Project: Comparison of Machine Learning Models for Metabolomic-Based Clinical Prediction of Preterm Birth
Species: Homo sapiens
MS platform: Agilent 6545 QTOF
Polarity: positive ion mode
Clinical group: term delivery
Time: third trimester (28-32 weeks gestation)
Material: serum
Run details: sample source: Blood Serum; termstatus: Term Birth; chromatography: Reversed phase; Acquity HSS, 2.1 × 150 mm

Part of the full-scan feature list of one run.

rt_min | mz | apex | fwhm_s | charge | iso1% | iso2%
2.34 | 237.110 | 5.6e2 | 6 | - | - | -
2.34 | 149.020 | 5.9e2 | 8 | - | - | -
2.36 | 152.069 | 1.4e3 | 15 | - | - | -
2.37 | 156.063 | 2.1e3 | 7 | - | - | -
2.40 | 155.068 | 8.9e2 | 8 | - | - | -
2.41 | 128.951 | 1.3e3 | 218 | - | - | -
2.41 | 164.032 | 1.1e3 | 7 | - | - | -
2.44 | 246.103 | 2.9e3 | 10 | - | - | -
2.44 | 111.091 | 2.6e3 | 5 | - | - | -
2.44 | 334.173 | 5.4e2 | 8 | - | - | -
2.45 | 229.104 | 6.1e2 | 15 | - | - | -
2.45 | 247.105 | 6.6e2 | 15 | - | - | -
2.45 | 239.139 | 5.6e2 | 10 | - | - | -
2.46 | 203.023 | 5.3e2 | 5 | - | - | -
2.47 | 163.034 | 3.7e3 | 6 | - | - | -
2.47 | 234.133 | 3.7e3 | 9 | 1 | 12 | -
2.47 | 136.075 | 1.1e3 | 7 | - | - | -
2.47 | 141.052 | 7.1e2 | 6 | - | - | -
2.48 | 215.053 | 2.9e3 | 12 | - | - | -
2.48 | 224.126 | 1.5e3 | 8 | - | - | -
2.48 | 168.063 | 1.1e3 | 8 | - | - | -
2.48 | 167.057 | 5.1e2 | 6 | - | - | -
2.48 | 209.092 | 2.7e3 | 8 | 1 | 18 | -
2.49 | 260.149 | 1.1e3 | 13 | - | - | -
2.49 | 227.186 | 8.2e2 | 11 | - | - | -
2.49 | 216.123 | 7.8e2 | 7 | - | - | -
2.49 | 275.109 | 7.6e2 | 13 | - | - | -
2.49 | 139.034 | 7.4e2 | 6 | - | - | -
2.49 | 144.102 | 6.0e2 | 10 | - | - | -
2.50 | 305.085 | 5.9e2 | 11 | - | - | -
2.53 | 172.096 | 8.3e2 | 16 | - | - | -
2.53 | 226.104 | 6.7e2 | 10 | - | - | -
2.54 | 243.083 | 1.3e3 | 10 | - | - | -
2.55 | 188.068 | 2.8e3 | 4 | 1 | 21 | -
2.55 | 167.067 | 6.9e2 | 9 | - | - | -
2.55 | 210.050 | 1.7e3 | 7 | - | - | -
2.55 | 239.088 | 7.0e2 | 8 | - | - | -
2.56 | 131.049 | 3.5e3 | 6 | - | - | -
2.56 | 149.059 | 2.4e3 | 7 | - | - | -
2.56 | 77.039 | 1.5e3 | 7 | - | - | -
2.56 | 283.165 | 1.2e3 | 17 | - | - | -
2.56 | 93.070 | 8.1e2 | 6 | - | - | -
2.56 | 107.049 | 3.2e3 | 7 | - | - | -
2.56 | 102.046 | 6.6e2 | 6 | - | - | -
2.56 | 279.131 | 5.3e2 | 6 | - | - | -
2.57 | 91.054 | 1.5e3 | 7 | - | - | -
2.57 | 225.123 | 1.3e3 | 13 | - | - | -
2.57 | 98.059 | 6.9e2 | 7 | - | - | -
2.57 | 282.119 | 6.5e2 | 5 | - | - | -
2.57 | 296.079 | 5.8e2 | 7 | - | - | -
2.58 | 471.230 | 1.3e3 | 6 | - | - | -
2.58 | 105.069 | 7.0e2 | 6 | - | - | -
2.59 | 306.150 | 1.7e3 | 30 | - | - | -
2.59 | 92.535 | 8.8e2 | 6 | - | - | -
2.60 | 189.043 | 1.4e3 | 6 | - | - | -
2.61 | 265.154 | 6.9e2 | 4 | - | - | -
2.61 | 87.080 | 6.6e2 | 6 | - | - | -
2.61 | 328.138 | 1.2e3 | 18 | - | - | -
2.62 | 118.047 | 9.2e2 | 6 | - | - | -
2.62 | 175.107 | 1.4e3 | 8 | - | - | -
2.62 | 113.060 | 7.1e2 | 7 | - | - | -
2.63 | 233.033 | 5.7e2 | 6 | - | - | -
2.64 | 211.057 | 6.3e2 | 13 | - | - | -
2.64 | 227.089 | 3.1e3 | 18 | 1 | 11 | -
2.64 | 222.127 | 1.4e3 | 7 | - | - | -
2.64 | 187.057 | 1.0e3 | 6 | - | - | -
2.64 | 221.127 | 9.1e2 | 5 | - | - | -
2.64 | 193.045 | 7.0e2 | 7 | - | - | -
2.65 | 184.028 | 8.4e2 | 7 | - | - | -
2.66 | 199.058 | 3.0e3 | 9 | - | - | -
2.66 | 90.028 | 9.0e2 | 6 | - | - | -
2.66 | 155.068 | 5.2e2 | 7 | - | - | -
2.66 | 173.080 | 1.1e3 | 11 | - | - | -
2.67 | 191.068 | 9.1e2 | 7 | - | - | -
2.68 | 158.118 | 3.5e3 | 6 | - | - | -
2.69 | 237.107 | 6.5e2 | 6 | - | - | -
2.69 | 133.105 | 1.2e3 | 9 | - | - | -
2.69 | 215.125 | 6.7e2 | 6 | - | - | -
2.70 | 285.178 | 1.9e3 | 5 | - | - | -
2.70 | 114.091 | 1.3e3 | 8 | - | - | -
2.70 | 240.101 | 5.8e2 | 13 | - | - | -
2.70 | 90.091 | 2.4e3 | 8 | - | - | -
2.70 | 204.123 | 1.1e3 | 6 | - | - | -
2.71 | 125.071 | 2.7e3 | 6 | - | - | -
2.71 | 239.078 | 6.6e2 | 7 | - | - | -
2.72 | 158.002 | 1.2e3 | 84 | - | - | -
2.72 | 261.059 | 1.1e3 | 7 | - | - | -
2.74 | 169.084 | 1.0e3 | 9 | - | - | -
2.74 | 170.081 | 6.3e2 | 6 | - | - | -
2.75 | 187.094 | 1.2e3 | 6 | - | - | -
2.76 | 186.074 | 1.3e3 | 6 | - | - | -
2.76 | 180.102 | 6.7e2 | 6 | - | - | -
2.76 | 270.144 | 6.1e2 | 5 | - | - | -
2.76 | 232.154 | 8.4e2 | 6 | - | - | -
2.76 | 198.123 | 7.3e2 | 4 | - | - | -
2.77 | 215.089 | 1.2e3 | 8 | - | - | -
2.77 | 190.143 | 8.3e2 | 5 | - | - | -
2.77 | 139.075 | 1.5e3 | 6 | - | - | -
2.77 | 100.017 | 6.4e2 | 5 | - | - | -
2.78 | 125.060 | 1.6e3 | 5 | - | - | -
2.78 | 146.041 | 1.1e3 | 6 | - | - | -
2.78 | 97.065 | 6.9e2 | 8 | - | - | -
2.78 | 139.006 | 5.2e2 | 6 | - | - | -
2.78 | 120.531 | 1.3e3 | 5 | - | - | -
2.79 | 195.063 | 1.1e3 | 6 | - | - | -
2.79 | 279.131 | 6.8e2 | 13 | - | - | -
2.80 | 326.243 | 7.0e2 | 7 | - | - | -
2.80 | 143.070 | 5.3e2 | 10 | - | - | -
2.81 | 239.088 | 6.7e2 | 8 | - | - | -
2.82 | 164.068 | 1.4e3 | 7 | - | - | -
2.82 | 185.042 | 1.3e3 | 5 | - | - | -
2.83 | 269.149 | 5.9e2 | 8 | - | - | -
2.84 | 334.173 | 1.5e3 | 6 | 1 | 16 | -
2.84 | 147.052 | 9.6e2 | 8 | - | - | -
2.85 | 321.141 | 3.7e3 | 6 | 1 | 15 | -
2.85 | 224.126 | 2.8e3 | 6 | - | - | -
2.85 | 307.162 | 2.1e3 | 5 | - | - | -
2.85 | 240.084 | 7.5e2 | 7 | - | - | -
2.85 | 205.094 | 6.1e2 | 8 | - | - | -
2.85 | 132.004 | 3.0e3 | 100 | - | - | -
2.85 | 185.078 | 2.8e3 | 6 | - | - | -
2.85 | 216.123 | 2.2e3 | 4 | - | - | -
2.85 | 299.159 | 1.3e3 | 6 | - | - | -
2.85 | 144.102 | 7.5e2 | 9 | - | - | -
2.85 | 281.115 | 5.3e2 | 8 | - | - | -
2.86 | 182.079 | 1.0e3 | 6 | - | - | -
2.87 | 225.077 | 6.1e2 | 2 | - | - | -
2.87 | 320.157 | 1.6e3 | 6 | - | - | -
2.87 | 96.960 | 6.0e2 | 77 | - | - | -
2.88 | 224.090 | 1.2e3 | 7 | - | - | -
2.88 | 130.065 | 7.0e2 | 14 | - | - | -
2.88 | 152.069 | 5.6e2 | 8 | - | - | -
2.88 | 171.063 | 3.1e3 | 5 | - | - | -
2.88 | 217.087 | 9.0e2 | 4 | - | - | -
2.90 | 319.139 | 9.9e2 | 6 | - | - | -
2.90 | 152.107 | 5.9e2 | 6 | - | - | -
2.90 | 167.068 | 2.4e3 | 6 | - | - | -
2.90 | 61.007 | 1.1e3 | 46 | - | - | -
2.90 | 123.092 | 1.1e3 | 27 | - | - | -
2.91 | 229.104 | 3.1e3 | 11 | 1 | 10 | -
2.91 | 200.071 | 8.0e2 | 5 | - | - | -
2.91 | 289.125 | 7.4e2 | 4 | - | - | -
2.91 | 155.068 | 7.0e2 | 12 | - | - | -
2.91 | 212.128 | 6.2e2 | 7 | - | - | -
2.91 | 191.092 | 2.1e3 | 5 | - | - | -
2.92 | 302.147 | 1.6e3 | 5 | - | - | -
2.92 | 244.154 | 1.5e3 | 3 | - | - | -
2.92 | 81.520 | 9.6e2 | 92 | - | - | -
2.93 | 283.174 | 5.1e2 | 4 | - | - | -
2.93 | 102.091 | 3.5e3 | 5 | - | - | -
2.93 | 290.159 | 1.3e3 | 5 | - | - | -
2.93 | 194.079 | 6.1e2 | 9 | - | - | -
2.94 | 209.078 | 1.3e3 | 5 | - | - | -
2.94 | 126.091 | 5.6e2 | 7 | - | - | -
2.94 | 164.068 | 1.5e3 | 6 | - | - | -
2.94 | 172.133 | 1.3e3 | 4 | - | - | -
2.95 | 68.993 | 3.5e3 | 240 | - | - | -
2.95 | 219.054 | 2.4e3 | 4 | - | - | -
2.95 | 107.541 | 7.2e2 | 4 | - | - | -
2.96 | 133.051 | 7.9e2 | 4 | - | - | -
2.96 | 279.074 | 3.5e3 | 5 | 1 | 10 | -
2.96 | 87.028 | 8.5e2 | 4 | - | - | -
2.97 | 233.078 | 7.4e2 | 4 | - | - | -
2.97 | 117.039 | 3.1e3 | 5 | - | - | -
2.97 | 116.070 | 2.0e3 | 6 | - | - | -
2.97 | 230.175 | 1.2e3 | 4 | - | - | -
2.98 | 138.053 | 3.4e3 | 6 | - | - | -
2.98 | 181.047 | 2.9e3 | 6 | - | - | -
2.98 | 125.107 | 2.5e3 | 4 | - | - | -
2.98 | 186.956 | 9.4e2 | 71 | - | - | -
2.98 | 264.614 | 9.0e2 | 4 | - | - | -
2.98 | 108.080 | 7.8e2 | 4 | - | - | -
2.99 | 220.116 | 9.1e2 | 5 | - | - | -
2.99 | 273.094 | 1.4e3 | 6 | - | - | -
2.99 | 188.032 | 9.5e2 | 5 | - | - | -
2.99 | 206.139 | 5.9e2 | 5 | - | - | -
2.99 | 223.094 | 5.3e2 | 6 | - | - | -
3.00 | 379.710 | 1.7e3 | 3 | - | - | -
3.00 | 242.100 | 1.1e3 | 5 | - | - | -
3.00 | 143.070 | 5.4e2 | 5 | - | - | -
3.01 | 231.084 | 3.1e3 | 4 | - | - | -
3.01 | 180.063 | 9.4e2 | 16 | - | - | -
3.01 | 337.173 | 8.2e2 | 13 | - | - | -
3.01 | 251.088 | 5.5e2 | 5 | - | - | -
3.02 | 245.099 | 2.3e3 | 4 | - | - | -
3.02 | 437.311 | 1.4e3 | 4 | 1 | 25 | -
3.02 | 147.031 | 1.4e3 | 41 | - | - | -
3.02 | 395.178 | 1.1e3 | 4 | - | - | -
3.02 | 90.008 | 6.7e2 | 72 | - | - | -
3.02 | 121.520 | 9.1e2 | 4 | - | - | -
3.02 | 249.064 | 6.3e2 | 4 | - | - | -
3.03 | 214.143 | 1.9e3 | 4 | 1 | 14 | -
3.03 | 207.024 | 9.3e2 | 4 | - | - | -
3.03 | 223.106 | 5.3e2 | 4 | - | - | -
3.04 | 111.044 | 6.8e2 | 4 | - | - | -
3.04 | 173.078 | 2.4e3 | 5 | - | - | -
3.04 | 289.125 | 8.1e2 | 5 | - | - | -
3.04 | 211.144 | 8.0e2 | 4 | - | - | -
3.04 | 146.118 | 5.8e2 | 4 | - | - | -
3.05 | 226.105 | 1.6e3 | 5 | - | - | -
3.05 | 572.340 | 5.9e2 | 5 | - | - | -
3.06 | 170.081 | 6.7e2 | 8 | - | - | -
3.06 | 192.063 | 1.2e3 | 6 | - | - | -
3.06 | 254.099 | 5.8e2 | 7 | - | - | -
3.07 | 167.067 | 2.0e3 | 5 | - | - | -
3.07 | 257.099 | 1.5e3 | 15 | - | - | -
3.07 | 279.131 | 1.1e3 | 8 | - | - | -
3.08 | 182.078 | 1.4e3 | 10 | - | - | -
3.08 | 257.149 | 1.4e3 | 5 | - | - | -
3.08 | 95.086 | 7.3e2 | 4 | - | - | -
3.08 | 181.072 | 3.6e3 | 4 | - | - | -
3.08 | 215.089 | 1.3e3 | 5 | - | - | -
3.08 | 233.070 | 6.2e2 | 4 | - | - | -
3.08 | 465.245 | 5.5e2 | 5 | - | - | -
3.09 | 229.068 | 2.1e3 | 4 | - | - | -
3.09 | 432.223 | 1.8e3 | 2 | - | - | -
3.09 | 190.047 | 1.1e3 | 5 | - | - | -
3.09 | 293.146 | 6.8e2 | 4 | - | - | -
3.09 | 163.034 | 6.0e2 | 11 | - | - | -
3.09 | 239.088 | 2.3e3 | 4 | - | - | -
3.09 | 144.102 | 7.7e2 | 5 | - | - | -
3.09 | 165.052 | 5.4e2 | 6 | - | - | -
3.10 | 201.073 | 3.2e3 | 5 | - | - | -
3.10 | 195.063 | 7.3e2 | 4 | - | - | -
3.10 | 169.097 | 6.4e2 | 4 | - | - | -
3.11 | 207.061 | 6.2e2 | 4 | - | - | -
3.11 | 259.115 | 9.2e2 | 5 | - | - | -
3.12 | 244.191 | 7.0e2 | 4 | - | - | -
3.13 | 263.080 | 9.7e2 | 4 | - | - | -
3.13 | 253.152 | 6.1e2 | 5 | - | - | -
3.14 | 110.059 | 7.3e2 | 9 | - | - | -
3.14 | 155.065 | 5.5e2 | 4 | - | - | -
3.15 | 225.073 | 1.7e3 | 5 | - | - | -
3.15 | 87.028 | 1.5e3 | 4 | - | - | -
3.15 | 224.090 | 1.8e3 | 9 | - | - | -
3.15 | 107.541 | 1.5e3 | 4 | - | - | -
3.15 | 144.081 | 5.9e2 | 6 | - | - | -
3.15 | 154.079 | 5.2e2 | 2 | - | - | -
3.16 | 243.083 | 2.8e3 | 6 | 1 | 10 | -
3.16 | 124.076 | 6.6e2 | 4 | - | - | -
3.17 | 84.959 | 1.8e3 | 96 | - | - | -
3.17 | 133.051 | 1.1e3 | 4 | - | - | -
3.17 | 205.045 | 8.0e2 | 4 | - | - | -
3.17 | 471.230 | 7.8e2 | 4 | - | - | -
3.17 | 97.065 | 6.7e2 | 10 | - | - | -
3.17 | 220.057 | 5.3e2 | 4 | - | - | -
3.17 | 320.165 | 5.9e2 | 19 | - | - | -
3.17 | 329.203 | 5.7e2 | 2 | - | - | -
3.17 | 178.123 | 5.4e2 | 35 | - | - | -
3.17 | 225.122 | 5.3e2 | 3 | - | - | -
3.18 | 332.206 | 3.2e3 | 3 | 1 | 16 | -
3.18 | 149.057 | 7.9e2 | 4 | - | - | -
3.18 | 242.100 | 6.3e2 | 5 | - | - | -
3.19 | 152.107 | 7.3e2 | 4 | - | - | -
3.20 | 319.162 | 3.4e3 | 18 | - | - | -
3.20 | 193.084 | 2.3e3 | 4 | - | - | -
3.20 | 176.128 | 1.0e3 | 4 | - | - | -
3.20 | 156.102 | 5.6e2 | 4 | - | - | -
3.20 | 100.112 | 8.3e2 | 4 | - | - | -
3.21 | 146.117 | 1.4e3 | 4 | - | - | -
3.21 | 379.183 | 7.6e2 | 3 | - | - | -
3.22 | 239.031 | 8.4e2 | 4 | - | - | -
3.22 | 398.214 | 6.2e2 | 4 | - | - | -
3.22 | 104.008 | 5.8e2 | 137 | - | - | -
3.23 | 158.962 | 3.1e3 | 188 | - | - | -
3.23 | 160.957 | 5.4e2 | 12 | - | - | -
3.23 | 125.986 | 3.8e3 | 156 | - | - | -
3.23 | 208.095 | 2.1e3 | 12 | - | - | -
3.23 | 201.133 | 2.0e3 | 2 | - | - | -
3.23 | 380.253 | 7.5e2 | 4 | - | - | -
3.23 | 111.044 | 6.2e2 | 4 | - | - | -
3.24 | 165.052 | 1.1e3 | 4 | - | - | -
3.24 | 334.173 | 5.4e2 | 5 | - | - | -
3.25 | 143.070 | 2.6e3 | 3 | - | - | -
3.25 | 269.150 | 5.4e2 | 4 | - | - | -
3.25 | 196.095 | 6.7e2 | 15 | - | - | -
3.25 | 236.125 | 5.3e2 | 4 | - | - | -
3.25 | 113.060 | 5.1e2 | 7 | - | - | -
3.26 | 268.116 | 3.0e3 | 10 | 1 | 17 | -
3.26 | 153.052 | 7.8e2 | 4 | - | - | -
3.26 | 105.526 | 5.0e2 | 3 | - | - | -
3.27 | 283.165 | 1.7e3 | 11 | - | - | -
3.27 | 335.157 | 1.2e3 | 5 | - | - | -
3.27 | 237.084 | 1.0e3 | 4 | - | - | -
3.27 | 249.064 | 7.8e2 | 4 | - | - | -
3.27 | 102.033 | 6.1e2 | 3 | - | - | -
3.27 | 131.036 | 5.4e2 | 4 | - | - | -
3.27 | 257.099 | 2.1e3 | 6 | 1 | 13 | -
3.27 | 276.143 | 1.9e3 | 5 | - | - | -
3.27 | 165.112 | 1.8e3 | 3 | - | - | -
3.27 | 175.034 | 1.5e3 | 4 | - | - | -
3.27 | 231.054 | 7.2e2 | 3 | - | - | -
3.27 | 222.146 | 7.0e2 | 5 | - | - | -
3.27 | 113.541 | 6.1e2 | 4 | - | - | -
3.27 | 139.051 | 5.6e2 | 3 | - | - | -
3.28 | 306.150 | 2.8e3 | 10 | 1 | 13 | -
3.28 | 140.107 | 1.8e3 | 3 | - | - | -
3.28 | 220.146 | 1.4e3 | 4 | - | - | -
3.28 | 491.656 | 1.1e3 | 4 | 2 | 46 | -
3.28 | 244.128 | 8.4e2 | 3 | - | - | -
3.28 | 221.091 | 8.2e2 | 4 | - | - | -
3.28 | 944.356 | 5.7e2 | 3 | - | - | -
3.28 | 472.681 | 5.5e2 | 3 | 2 | 56 | -
3.29 | 189.074 | 8.0e2 | 8 | - | - | -
3.29 | 185.115 | 1.8e3 | 4 | - | - | -
3.29 | 243.145 | 8.7e2 | 5 | - | - | -
3.30 | 164.068 | 6.9e2 | 8 | - | - | -
3.30 | 250.105 | 1.2e3 | 4 | - | - | -
3.30 | 309.180 | 7.5e2 | 8 | - | - | -
3.31 | 194.079 | 9.4e2 | 4 | - | - | -
3.31 | 209.078 | 2.7e3 | 4 | - | - | -
3.31 | 152.107 | 1.2e3 | 4 | - | - | -
3.31 | 243.119 | 7.2e2 | 8 | - | - | -
3.32 | 111.080 | 1.2e3 | 12 | - | - | -
3.32 | 222.112 | 6.9e2 | 7 | - | - | -
3.32 | 272.135 | 6.8e2 | 4 | - | - | -
3.33 | 156.113 | 1.3e3 | 3 | - | - | -
3.33 | 187.077 | 6.7e2 | 2 | - | - | -
3.33 | 225.073 | 2.2e3 | 9 | - | - | -
3.33 | 197.128 | 5.1e2 | 3 | - | - | -
3.34 | 199.058 | 3.3e3 | 4 | - | - | -
3.34 | 195.074 | 2.2e3 | 3 | - | - | -
3.34 | 287.109 | 1.0e3 | 4 | - | - | -
3.34 | 273.131 | 7.4e2 | 6 | - | - | -
3.34 | 255.084 | 5.3e2 | 10 | - | - | -
3.34 | 180.102 | 5.1e2 | 4 | - | - | -
3.34 | 212.097 | 9.6e2 | 12 | - | - | -
3.34 | 277.116 | 9.5e2 | 7 | - | - | -
3.34 | 171.063 | 8.3e2 | 6 | - | - | -
3.34 | 130.028 | 5.0e2 | 3 | - | - | -
3.35 | 351.151 | 1.1e3 | 7 | - | - | -
3.35 | 145.034 | 6.0e2 | 9 | - | - | -
3.35 | 139.073 | 5.1e2 | 4 | - | - | -
3.35 | 167.997 | 2.5e3 | 4 | - | - | -
3.35 | 109.064 | 1.8e3 | 4 | - | - | -
3.35 | 167.067 | 1.6e3 | 4 | - | - | -
3.35 | 57.069 | 1.4e3 | 4 | - | - | -
3.35 | 228.123 | 1.3e3 | 3 | - | - | -
3.35 | 357.089 | 1.1e3 | 3 | - | - | -
3.35 | 124.007 | 9.4e2 | 4 | - | - | -
3.35 | 329.090 | 8.3e2 | 3 | - | - | -
3.35 | 115.075 | 8.2e2 | 5 | - | - | -
3.35 | 201.044 | 7.7e2 | 4 | - | - | -
3.35 | 275.081 | 6.2e2 | 5 | - | - | -
3.35 | 378.198 | 5.9e2 | 2 | - | - | -
3.36 | 363.132 | 3.5e3 | 2 | 1 | 13 | -
3.36 | 145.086 | 3.2e3 | 3 | - | - | -
3.36 | 391.130 | 1.3e3 | 3 | - | - | -
3.36 | 103.528 | 9.6e2 | 5 | - | - | -
3.36 | 124.042 | 8.5e2 | 4 | - | - | -
3.36 | 105.015 | 8.1e2 | 3 | - | - | -
3.36 | 164.060 | 7.9e2 | 3 | - | - | -
3.36 | 263.114 | 7.0e2 | 2 | - | - | -
3.36 | 245.100 | 6.8e2 | 3 | - | - | -
3.36 | 124.990 | 6.4e2 | 4 | - | - | -
3.36 | 264.038 | 6.2e2 | 4 | - | - | -
3.36 | 547.202 | 5.6e2 | 2 | - | - | -
3.36 | 345.121 | 5.5e2 | 2 | - | - | -
3.36 | 229.038 | 5.5e2 | 3 | - | - | -
3.36 | 254.107 | 5.3e2 | 2 | - | - | -
3.36 | 223.094 | 5.2e2 | 7 | - | - | -
3.36 | 173.065 | 2.0e3 | 3 | 2 | 17 | -
3.36 | 293.090 | 1.2e3 | 4 | - | - | -
3.36 | 110.012 | 1.1e3 | 5 | - | - | -
3.36 | 242.070 | 1.0e3 | 4 | - | - | -
3.36 | 525.220 | 9.9e2 | 2 | - | - | -
3.36 | 129.038 | 7.5e2 | 5 | - | - | -
3.36 | 269.030 | 6.2e2 | 4 | - | - | -
3.36 | 219.017 | 6.1e2 | 4 | - | - | -
3.36 | 89.530 | 5.9e2 | 4 | - | - | -
3.36 | 385.114 | 5.9e2 | 3 | - | - | -
3.36 | 263.021 | 5.0e2 | 4 | - | - | -
3.37 | 171.099 | 1.1e3 | 4 | - | - | -
3.37 | 98.976 | 8.5e2 | 5 | - | - | -
3.37 | 121.539 | 5.3e2 | 3 | - | - | -
3.37 | 138.044 | 5.3e2 | 4 | - | - | -
3.37 | 418.193 | 5.2e2 | 3 | - | - | -
3.38 | 367.183 | 2.8e3 | 8 | 1 | 17 | -
3.38 | 367.149 | 2.3e3 | 6 | 1 | 21 | -
3.38 | 334.173 | 1.3e3 | 3 | - | - | -
3.38 | 282.131 | 6.0e2 | 6 | - | - | -
3.38 | 432.209 | 2.7e3 | 6 | 1 | 20 | -
3.38 | 521.333 | 1.7e3 | 3 | 1 | 27 | 29
3.38 | 163.034 | 1.2e3 | 4 | - | - | -
3.38 | 425.187 | 1.0e3 | 3 | - | - | -
3.39 | 395.178 | 2.1e3 | 3 | 1 | 19 | -
3.39 | 184.097 | 1.6e3 | 4 | - | - | -
3.39 | 202.108 | 1.3e3 | 4 | - | - | -
3.39 | 255.120 | 1.0e3 | 5 | - | - | -
3.39 | 265.115 | 7.7e2 | 7 | - | - | -
3.39 | 437.310 | 6.8e2 | 4 | - | - | -
3.39 | 321.141 | 3.5e3 | 3 | 1 | 14 | -
3.39 | 178.084 | 2.2e3 | 12 | - | - | -
3.39 | 211.144 | 1.3e3 | 4 | - | - | -
3.39 | 228.125 | 8.7e2 | 3 | - | - | -
3.39 | 203.028 | 5.6e2 | 6 | - | - | -
3.40 | 249.157 | 1.0e3 | 3 | - | - | -
3.40 | 202.047 | 1.0e3 | 5 | - | - | -
3.40 | 316.163 | 5.7e2 | 7 | - | - | -
3.40 | 225.122 | 1.4e3 | 4 | - | - | -
